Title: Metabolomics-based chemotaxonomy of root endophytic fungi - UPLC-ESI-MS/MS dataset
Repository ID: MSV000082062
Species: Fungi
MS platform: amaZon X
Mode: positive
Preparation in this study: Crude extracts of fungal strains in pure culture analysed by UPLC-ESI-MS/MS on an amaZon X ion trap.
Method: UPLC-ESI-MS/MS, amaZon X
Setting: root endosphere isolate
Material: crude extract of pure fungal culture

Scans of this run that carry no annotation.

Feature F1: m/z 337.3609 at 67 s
Product m/z	Relative intensity
143.0524	316
189.0434	797
190.0636	76
205.0727	1000
206.1169	156
221.0455	162
231.0441	266
249.0540	277
267.0450	806
268.0799	163

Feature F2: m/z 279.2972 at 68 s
Product m/z	Relative intensity
109.0661	300
135.1625	272
149.0269	302
167.1195	283
208.0157	608
208.1954	282
219.0263	1000
242.8659	283
261.0532	444
262.0271	265

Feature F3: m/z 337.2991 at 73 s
Product m/z	Relative intensity
143.0924	265
189.0292	693
190.0076	136
205.0778	1000
206.0821	189
221.0511	180
231.0414	224
249.0490	312
267.0189	893
268.0302	118

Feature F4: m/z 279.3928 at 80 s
Product m/z	Relative intensity
147.1725	502
149.0793	763
180.0669	1000
207.0673	810
208.0487	617
209.0926	554
219.0220	1000
220.0078	495
262.0198	688
263.1803	483

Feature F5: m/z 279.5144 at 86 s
Product m/z	Relative intensity
109.0955	228
147.0798	487
149.0469	469
180.0399	632
208.1184	567
209.1283	245
219.0200	1000
234.8744	227
260.0259	436
264.0095	432

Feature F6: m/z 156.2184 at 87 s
Product m/z	Relative intensity
111.1392	1000
112.0521	110
113.9271	262
115.0218	300
124.1031	430
125.1469	541
139.1775	178
154.1772	110

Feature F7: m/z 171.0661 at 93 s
Product m/z	Relative intensity
107.1401	213
124.0845	330
126.8658	201
128.0105	498
138.0230	470
140.9048	999
142.0968	1000
148.8669	149
152.1771	127
152.9011	189

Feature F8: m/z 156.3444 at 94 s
Product m/z	Relative intensity
107.0988	234
111.1140	256
112.9302	232
113.9128	264
116.0212	443
124.1559	1000
127.0098	50
137.9907	395
138.9485	52

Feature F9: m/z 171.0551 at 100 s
Product m/z	Relative intensity
128.0247	1000
134.9907	92
141.0112	203
148.8969	67
151.9298	154
153.0636	223

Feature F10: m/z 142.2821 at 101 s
Product m/z	Relative intensity
100.0480	285
113.9087	304
114.0590	131
114.9859	116
125.0942	1000

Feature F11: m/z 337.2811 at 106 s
Product m/z	Relative intensity
143.0485	279
189.0426	648
190.0733	92
205.0898	1000
206.0612	132
221.1008	116
231.0567	258
249.0437	327
267.0542	901
268.0626	126

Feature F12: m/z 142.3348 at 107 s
Product m/z	Relative intensity
113.9595	1000
124.9905	507
125.8952	172

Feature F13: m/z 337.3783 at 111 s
Product m/z	Relative intensity
143.0800	297
189.0401	690
190.0428	83
205.1173	1000
206.1166	134
221.0802	185
231.0573	221
249.0719	263
267.0340	919
268.0551	109

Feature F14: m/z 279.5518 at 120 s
Product m/z	Relative intensity
145.0137	300
149.1234	270
180.0605	267
205.0284	251
207.9790	289
218.9978	1000
220.2327	241
243.2608	299
252.1784	255
261.1790	396

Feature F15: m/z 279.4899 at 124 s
Product m/z	Relative intensity
137.1681	485
148.0110	524
149.1171	621
209.0426	415
219.0962	1000
220.0580	447
221.1035	422
245.1185	305
261.9654	309
263.1634	610

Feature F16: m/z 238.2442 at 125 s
Product m/z	Relative intensity
118.0585	137
142.0844	36
149.9282	42
161.0844	38
194.9681	35
202.9668	47
206.0387	1000
207.0455	42
219.0781	144
221.1180	64

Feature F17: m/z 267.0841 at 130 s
Product m/z	Relative intensity
143.0548	398
189.0282	1000
205.0571	965
206.1144	121
221.1282	165
225.9933	80
231.0539	114
247.2663	93
248.0491	123
249.0476	403

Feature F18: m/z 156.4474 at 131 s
Product m/z	Relative intensity
101.0527	129
112.1356	147
113.0840	149
113.8970	184
114.9280	463
124.1397	1000
125.9268	127
126.9279	268
136.9591	133
139.8917	30

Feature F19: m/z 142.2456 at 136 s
Product m/z	Relative intensity
110.0798	340
114.1099	227
115.1155	1000

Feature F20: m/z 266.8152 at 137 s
Product m/z	Relative intensity
143.0474	583
189.0043	1000
190.0218	80
205.0647	869
206.0434	136
220.0755	116
221.0813	177
231.1491	71
248.0339	148
249.0736	475

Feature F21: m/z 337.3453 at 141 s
Product m/z	Relative intensity
143.0542	247
189.0305	700
190.0323	88
205.0944	1000
206.0910	115
221.1002	137
231.0386	186
249.0509	308
267.0537	847
268.0572	126

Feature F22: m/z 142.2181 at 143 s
Product m/z	Relative intensity
114.0313	1000
123.9914	645
125.0219	759
126.1458	244

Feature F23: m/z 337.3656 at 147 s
Product m/z	Relative intensity
143.0703	284
189.0281	779
190.0209	92
205.0853	1000
206.1082	182
221.0853	119
231.0471	240
249.0594	353
267.0383	953
268.0119	158

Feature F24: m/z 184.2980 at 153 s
Product m/z	Relative intensity
124.1023	158
128.1107	294
142.1006	1000
166.0780	53

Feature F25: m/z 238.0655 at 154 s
Product m/z	Relative intensity
118.0377	171
148.8973	40
206.0229	1000
207.1016	108
207.9476	42
209.0128	41
215.9282	39
218.0642	40
219.0811	44
220.0183	42

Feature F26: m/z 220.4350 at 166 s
Product m/z	Relative intensity
161.0728	517
162.8655	31
163.2054	43
178.0822	90
189.8972	42
200.9628	32
202.0652	1000
203.0270	164
204.1440	57

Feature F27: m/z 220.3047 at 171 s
Product m/z	Relative intensity
121.1151	101
142.9947	98
161.1245	175
184.8658	130
189.8792	160
191.1766	452
199.8345	173
201.9531	553
202.1780	1000
217.9920	117

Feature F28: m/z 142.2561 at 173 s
Product m/z	Relative intensity
123.0389	1000
123.1817	405
124.9585	423

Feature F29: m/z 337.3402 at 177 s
Product m/z	Relative intensity
143.0676	255
189.0297	586
190.0359	76
205.0655	1000
206.0660	128
221.0594	132
231.0762	215
249.0477	216
267.0359	758
268.0403	139

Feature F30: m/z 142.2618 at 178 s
Product m/z	Relative intensity
112.2078	135
123.1774	1000
123.9902	345

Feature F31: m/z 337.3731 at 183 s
Product m/z	Relative intensity
143.0574	269
189.0422	692
205.1071	1000
206.0579	132
221.0967	181
231.0456	323
249.0614	301
250.0736	83
267.0615	921
268.0500	115

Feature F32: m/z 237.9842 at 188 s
Product m/z	Relative intensity
118.0443	120
133.1468	45
177.0333	48
191.0086	76
206.0656	1000
207.0508	43
218.0068	131
219.0747	193
219.9818	44
221.1778	68

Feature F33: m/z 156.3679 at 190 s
Product m/z	Relative intensity
109.1176	663
115.9904	763
137.0575	1000
138.9604	702
141.9356	629
145.9580	352

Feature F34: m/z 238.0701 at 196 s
Product m/z	Relative intensity
118.0490	148
192.0398	103
193.0643	115
203.1068	119
206.0309	1000
209.2644	95
209.9506	77
219.0445	133
220.0255	151
221.1089	258

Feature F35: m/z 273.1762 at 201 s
Product m/z	Relative intensity
144.0407	321
215.9905	99
219.0750	89
237.0923	205
238.0606	93
242.0311	100
245.1243	92
255.1049	1000
256.0993	194
257.3239	107

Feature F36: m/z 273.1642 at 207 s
Product m/z	Relative intensity
143.0722	246
144.1533	1000
145.0042	374
161.0054	581
170.0531	223
195.9403	339
253.1982	325
254.1950	307
255.0789	951
256.0229	858

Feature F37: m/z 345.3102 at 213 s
Product m/z	Relative intensity
169.0846	230
170.0896	31
313.0587	1000
314.1238	249
327.1549	200
328.0795	70

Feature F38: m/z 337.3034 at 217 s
Product m/z	Relative intensity
143.0584	199
189.0307	771
205.0825	1000
206.0853	115
221.0454	118
231.0903	284
249.0411	315
267.0440	968
268.0350	163
319.1069	49

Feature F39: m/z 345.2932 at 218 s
Product m/z	Relative intensity
225.0434	76
254.9059	80
283.0637	79
310.1015	79
313.0281	1000
314.1268	137
327.0877	403
328.0311	164
329.0742	127
331.1065	92

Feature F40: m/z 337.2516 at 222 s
Product m/z	Relative intensity
143.0817	230
189.0586	776
190.0407	74
205.0728	1000
206.0746	169
221.0781	115
231.0524	202
249.0658	281
267.0477	759
268.0499	83

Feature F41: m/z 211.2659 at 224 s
Product m/z	Relative intensity
127.0562	169
149.9759	134
151.1114	181
155.0318	116
166.1204	327
167.1031	121
170.1016	201
183.1651	1000
193.1612	266
194.1439	328

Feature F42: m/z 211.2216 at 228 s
Product m/z	Relative intensity
110.1156	396
113.1156	195
137.0347	270
166.1216	542
170.0596	789
179.1154	528
183.1627	1000
191.1118	728
192.9888	201
195.0217	294

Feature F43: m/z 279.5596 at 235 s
Product m/z	Relative intensity
177.0641	465
205.1297	321
206.0202	347
207.9887	583
219.0237	682
232.0415	461
245.1554	527
250.0136	386
260.1090	1000
261.8838	451

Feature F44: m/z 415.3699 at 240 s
Product m/z	Relative intensity
177.0641	524
309.9898	376
327.1395	556
354.0932	363
368.8723	379
378.1355	373
396.0085	354
397.0270	1000
397.2169	469
397.8718	365

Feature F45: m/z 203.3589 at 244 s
Product m/z	Relative intensity
114.9904	324
127.9281	95
161.0493	1000
170.1156	98
171.0529	301
175.0827	89
178.9602	590
184.1349	148
185.1948	510
186.9675	135

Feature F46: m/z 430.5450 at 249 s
Product m/z	Relative intensity
155.1445	212
209.0840	203
234.1435	525
251.1048	203
267.1509	682
394.2578	185
398.2621	1000
412.2910	825
413.1761	256
415.2854	561

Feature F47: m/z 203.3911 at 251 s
Product m/z	Relative intensity
130.9276	290
159.2095	355
160.9262	782
170.1389	364
172.0217	723
172.9904	256
178.8902	699
184.8653	231
185.1019	1000
191.0532	530

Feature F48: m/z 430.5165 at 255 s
Product m/z	Relative intensity
216.0989	48
299.9862	110
310.0980	49
370.1663	53
394.2715	48
398.2206	53
411.2107	60
412.2684	1000
413.2412	242
415.2607	87

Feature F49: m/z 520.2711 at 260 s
Product m/z	Relative intensity
444.9594	39
447.0212	44
457.0728	55
459.0454	51
501.0374	65
502.1757	112
503.2245	1000
503.9091	31
504.2319	266
505.2444	43

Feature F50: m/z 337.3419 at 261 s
Product m/z	Relative intensity
143.0586	328
189.0332	792
190.0460	61
205.0935	1000
206.1023	116
221.1005	153
231.0677	314
249.0445	317
267.0384	927
268.0892	96

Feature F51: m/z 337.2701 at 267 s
Product m/z	Relative intensity
143.0563	233
189.0548	765
205.0775	1000
206.1431	100
221.0969	139
231.0504	280
249.0443	295
267.0580	911
318.0469	82
319.0602	82

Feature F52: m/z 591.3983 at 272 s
Product m/z	Relative intensity
177.0060	693
253.9790	1000
503.2180	457
527.0665	630
529.1056	574
547.2616	692
568.8940	469
573.0568	827
574.2609	986
575.2507	507

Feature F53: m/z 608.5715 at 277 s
Product m/z	Relative intensity
546.1292	97
547.0616	79
547.2401	85
572.1605	69
573.1465	96
574.0464	67
588.9178	101
590.0753	87
591.2599	1000
592.2156	242

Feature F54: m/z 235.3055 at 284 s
Product m/z	Relative intensity
165.1358	88
175.1211	113
177.1113	879
178.1716	97
189.1525	160
190.9952	1000
193.1373	169
199.1258	93
205.1026	110
217.0583	558

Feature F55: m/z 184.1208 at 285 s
Product m/z	Relative intensity
128.0573	245
142.1028	1000
166.0066	31

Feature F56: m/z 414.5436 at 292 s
Product m/z	Relative intensity
143.1152	168
157.1860	185
159.1995	167
222.1784	185
223.1773	167
224.0740	167
381.9903	174
396.2515	1000
398.3249	190
399.3137	156

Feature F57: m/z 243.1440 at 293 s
Product m/z	Relative intensity
168.0660	552
170.1003	114
172.0376	239
183.0363	107
186.0493	1000
187.0719	167
188.0842	122
200.0426	113
216.0162	300
223.0390	281

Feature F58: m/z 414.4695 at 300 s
Product m/z	Relative intensity
343.2667	190
374.0671	90
395.1451	85
396.2675	382
397.2825	150
398.2479	131
399.2351	83
406.2229	174
406.6979	102
412.2770	1000

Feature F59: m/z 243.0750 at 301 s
Product m/z	Relative intensity
168.0480	893
168.9981	67
170.1050	175
184.1131	68
186.0495	1000
187.0480	148
188.0496	170
201.0775	67
223.0957	64
224.0372	71

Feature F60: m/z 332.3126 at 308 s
Product m/z	Relative intensity
229.0562	607
265.7098	119
271.0880	160
272.0914	165
286.9985	167
303.0842	143
313.2025	1000
313.3534	234
314.1431	516
315.1364	325

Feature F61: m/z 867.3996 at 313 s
Product m/z	Relative intensity
396.3383	66
412.2780	134
413.2896	192
414.3546	271
415.3394	104
720.4138	215
721.3970	422
722.4008	1000
723.3866	574
850.4737	220

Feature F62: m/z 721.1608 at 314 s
Product m/z	Relative intensity
396.3091	53
412.3036	168
413.3503	133
414.3105	320
415.3597	83
574.3138	342
575.2880	217
576.3202	1000
577.3126	401
704.3035	186

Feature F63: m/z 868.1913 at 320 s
Product m/z	Relative intensity
414.3003	345
415.3316	142
720.3612	32
722.4203	1000
723.4054	845
724.4062	370
850.4136	56
851.4506	52
866.6277	754

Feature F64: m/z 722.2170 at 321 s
Product m/z	Relative intensity
398.2921	60
414.2891	378
415.2827	200
576.2928	1000
577.3037	541
578.3893	169
704.3283	50
705.3142	52
720.4025	213

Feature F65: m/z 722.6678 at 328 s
Product m/z	Relative intensity
378.3149	1000
379.3190	244
394.3061	100
396.3079	230
397.3592	104
414.3326	113
576.2944	171
577.3025	119
704.3614	940
705.3425	502

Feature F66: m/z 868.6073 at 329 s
Product m/z	Relative intensity
378.2744	317
412.3632	153
414.3192	387
415.3490	237
722.4319	869
723.3854	867
724.4127	571
850.4572	975
851.4325	429
866.5603	1000

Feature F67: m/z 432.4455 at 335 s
Product m/z	Relative intensity
161.1420	311
180.0220	332
181.2272	201
183.0971	237
185.1768	310
195.0685	519
251.1519	1000
269.0986	579
414.3766	300
415.1160	222

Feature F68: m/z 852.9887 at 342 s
Product m/z	Relative intensity
398.3297	182
399.3242	112
400.3818	60
706.4243	584
707.4148	1000
708.4234	362

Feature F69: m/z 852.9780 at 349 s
Product m/z	Relative intensity
398.3532	281
399.3458	162
706.4119	907
707.4120	1000
708.4066	369

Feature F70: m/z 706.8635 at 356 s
Product m/z	Relative intensity
398.3254	469
399.3617	196
400.3499	102
425.1497	42
427.2904	47
560.3456	1000
561.3207	564
562.4105	146
563.3424	47
688.3891	109

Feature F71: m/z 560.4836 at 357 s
Product m/z	Relative intensity
367.3066	34
380.3246	151
381.3071	35
398.3094	1000
399.3336	301
400.3680	47
541.1607	47
542.3098	108
543.1595	41
543.9900	43

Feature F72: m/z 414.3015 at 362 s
Product m/z	Relative intensity
207.1138	39
251.2291	39
253.0950	55
382.2490	43
394.2964	403
395.2816	199
396.3203	1000
397.3243	322
398.3283	124
412.2877	376

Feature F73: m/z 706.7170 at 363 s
Product m/z	Relative intensity
380.2345	62
398.3168	328
399.3190	169
543.1030	50
560.3542	1000
560.8221	54
561.3491	715
562.3270	211
688.0732	76
704.3066	72

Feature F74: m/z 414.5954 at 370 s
Product m/z	Relative intensity
145.1424	89
253.1643	161
269.1339	63
369.1069	121
378.1573	81
395.2558	70
396.2790	1000
397.2831	420
398.0816	63
398.3327	60

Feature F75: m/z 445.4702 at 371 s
Product m/z	Relative intensity
263.1427	134
285.1737	147
294.2861	152
330.1918	451
348.1945	871
409.2523	693
426.2480	416
427.2160	1000
428.2690	464
429.2501	138

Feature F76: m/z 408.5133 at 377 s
Product m/z	Relative intensity
136.0827	1000
138.0977	395
157.1004	251
216.1105	383
253.1882	643
337.2457	256
378.2168	551
390.2292	344
392.1875	674
393.1967	728

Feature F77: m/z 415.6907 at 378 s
Product m/z	Relative intensity
173.0817	127
179.0530	107
197.1964	111
199.1279	100
313.0505	131
373.3481	133
379.3112	111
396.2723	1000
397.2487	560
398.2848	260

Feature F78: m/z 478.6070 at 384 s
Product m/z	Relative intensity
380.3255	1000
381.3007	295
382.3459	52
398.2985	512
399.3226	112

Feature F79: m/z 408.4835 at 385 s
Product m/z	Relative intensity
136.1654	658
138.1216	166
320.1332	173
347.2089	319
349.1989	283
389.1892	1000
390.2778	861
391.2888	170
392.2078	255
393.2728	241

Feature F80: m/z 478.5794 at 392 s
Product m/z	Relative intensity
379.3162	50
380.3160	1000
381.2776	286
382.2675	48
398.3246	537
399.3182	160
417.1841	32
459.2361	119
460.1781	55
461.1949	51

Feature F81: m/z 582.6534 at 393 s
Product m/z	Relative intensity
355.1490	31
380.2867	123
381.3790	49
440.3427	1000
441.3600	292
442.3407	33
525.2115	251

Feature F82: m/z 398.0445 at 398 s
Product m/z	Relative intensity
126.1069	158
157.1123	204
159.1176	159
169.0904	116
253.2095	328
327.2804	472
328.2673	114
382.2556	124
383.2971	303
396.2935	1000

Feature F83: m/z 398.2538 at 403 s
Product m/z	Relative intensity
126.1364	301
145.1890	317
157.0696	424
173.1355	186
253.1787	386
327.3318	692
380.2979	168
382.2491	215
383.4273	237
396.3505	1000

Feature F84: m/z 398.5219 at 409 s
Product m/z	Relative intensity
145.1388	287
157.1143	630
197.0466	212
211.1418	259
253.1824	776
327.2785	719
382.2389	636
383.2945	512
384.3255	225
396.2715	1000

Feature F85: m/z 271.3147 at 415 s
Product m/z	Relative intensity
106.9596	194
126.0773	832
143.0841	272
171.1272	525
177.1466	939
215.0858	725
222.9592	191
227.1468	614
241.0841	333
252.1458	1000

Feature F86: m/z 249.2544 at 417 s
Product m/z	Relative intensity
101.1270	65
115.0862	449
117.1244	130
173.0948	1000
174.1037	52
175.1376	31
231.0382	38

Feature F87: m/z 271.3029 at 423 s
Product m/z	Relative intensity
126.1483	293
183.0966	245
196.1157	360
210.1469	332
227.8658	400
234.1461	257
239.0134	1000
253.0035	470
268.7619	334
269.0897	253

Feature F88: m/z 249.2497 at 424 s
Product m/z	Relative intensity
101.1207	84
115.0947	601
117.0682	266
151.1468	154
173.1241	1000
174.1227	99
175.1235	80
192.9603	66
231.2111	255
232.1866	105

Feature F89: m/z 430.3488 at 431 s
Product m/z	Relative intensity
180.0414	325
273.0989	1000
274.0781	156
412.2150	49
413.2186	40

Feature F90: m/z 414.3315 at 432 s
Product m/z	Relative intensity
150.1465	1000
204.1452	619
253.1678	130
382.2783	628
383.3133	134
395.2445	135
396.3060	795
397.2515	348
398.3135	165
412.3290	171

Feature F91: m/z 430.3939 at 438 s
Product m/z	Relative intensity
180.0654	266
181.1005	54
267.2670	37
273.1009	1000
274.1180	180
367.2597	39
411.1949	102
412.2154	131
413.1394	152
413.3080	81

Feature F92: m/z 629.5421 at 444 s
Product m/z	Relative intensity
387.2299	159
500.3055	333
501.3187	189
557.2892	1000
558.2949	359
583.3334	290
585.2886	170
601.2535	1000
602.2524	308
611.2578	476

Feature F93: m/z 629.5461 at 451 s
Product m/z	Relative intensity
500.3138	236
557.3132	505
558.2852	251
565.1481	223
566.1331	1000
567.1155	343
568.1150	365
601.3047	447
610.0647	233
611.2275	428

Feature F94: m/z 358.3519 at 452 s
Product m/z	Relative intensity
130.0810	124
151.0652	98
170.0873	344
171.1358	164
186.1321	79
201.1803	58
211.1371	91
330.1668	355
340.1493	1000
341.1406	221

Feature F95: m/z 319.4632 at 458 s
Product m/z	Relative intensity
199.1451	276
213.0556	125
241.1880	214
255.1585	351
265.1722	273
271.1456	176
283.2131	1000
284.1743	193
301.1566	868
302.1880	257

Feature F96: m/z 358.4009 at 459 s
Product m/z	Relative intensity
130.0777	91
156.0050	90
174.0119	223
186.2190	102
290.0709	727
312.1616	91
330.1599	1000
331.1816	126
340.1482	984
341.1677	173

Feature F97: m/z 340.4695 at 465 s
Product m/z	Relative intensity
199.1627	266
211.1400	1000
251.1491	273
253.1477	291
279.1584	235
305.1175	351
310.1680	303
311.1288	233
322.1376	520
323.1293	345

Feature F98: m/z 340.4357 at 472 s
Product m/z	Relative intensity
211.1851	1000
251.1621	431
279.1746	300
281.1429	420
292.1373	802
305.0867	305
310.1426	667
311.1677	375
322.1268	858
323.0828	349

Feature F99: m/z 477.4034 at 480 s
Product m/z	Relative intensity
325.2947	150
343.1962	252
363.2387	119
378.1048	140
440.2030	146
441.2022	163
458.2348	389
459.2630	1000
460.2968	257
461.1716	153

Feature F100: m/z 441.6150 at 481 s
Product m/z	Relative intensity
371.2060	111
387.2267	102
396.2766	390
397.3479	126
405.2348	472
407.3083	234
422.2145	232
423.2544	1000
424.2813	448
425.3250	583
